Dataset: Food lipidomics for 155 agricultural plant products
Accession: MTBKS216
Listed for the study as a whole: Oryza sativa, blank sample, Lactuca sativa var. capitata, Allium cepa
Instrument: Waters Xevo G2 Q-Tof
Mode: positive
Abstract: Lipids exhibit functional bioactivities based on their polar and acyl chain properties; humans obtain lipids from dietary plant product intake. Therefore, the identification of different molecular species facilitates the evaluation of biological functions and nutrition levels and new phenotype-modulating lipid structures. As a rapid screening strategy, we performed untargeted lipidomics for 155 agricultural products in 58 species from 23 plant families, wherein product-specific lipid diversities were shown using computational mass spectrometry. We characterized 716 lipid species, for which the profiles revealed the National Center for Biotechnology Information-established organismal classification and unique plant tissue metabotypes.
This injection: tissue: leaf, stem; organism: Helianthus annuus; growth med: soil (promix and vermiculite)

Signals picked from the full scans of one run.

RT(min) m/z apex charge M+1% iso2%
6.73 908.032 4.4e2 2 139 -
6.74 1464.013 1.3e3 - - -
6.74 856.686 1.0e3 - - -
6.74 581.468 7.8e2 - - -
6.74 188.958 6.8e2 - - -
6.74 1461.968 6.5e2 - - -
6.74 580.462 5.6e2 - - -
6.74 595.492 4.4e2 - - -
6.75 716.519 6.9e2 1 27 -
6.75 778.542 4.7e2 - - -
6.76 783.582 7.0e2 - - -
6.76 535.511 6.1e2 1 57 -
6.76 907.522 5.5e2 - - -
6.76 510.517 4.8e2 - - -
6.76 1236.839 3.9e2 - - -
6.76 888.710 1.1e3 - - -
6.76 889.731 8.3e2 - - -
6.76 895.550 7.0e2 - - -
6.76 691.487 3.8e2 - - -
6.76 909.530 3.5e2 - - -
6.76 429.376 3.4e2 - - -
6.77 758.566 1.2e3 1 57 -
6.77 715.491 8.3e2 - - -
6.77 787.596 4.6e2 - - -
6.77 207.160 3.2e2 - - -
6.77 714.502 1.4e3 - - -
6.77 842.667 3.2e2 - - -
6.78 536.434 1.2e3 1 32 -
6.78 899.731 1.1e3 - - -
6.78 147.927 7.4e2 - - -
6.78 885.715 7.0e2 - - -
6.78 844.607 4.6e2 - - -
6.78 868.663 3.3e2 - - -
6.78 139.123 3.1e2 - - -
6.78 873.640 7.6e2 - - -
6.78 691.508 6.0e2 1 53 -
6.78 722.656 5.9e2 - - -
6.78 693.447 5.4e2 - - -
6.78 1445.955 5.0e2 1 103 -
6.78 783.557 4.6e2 - - -
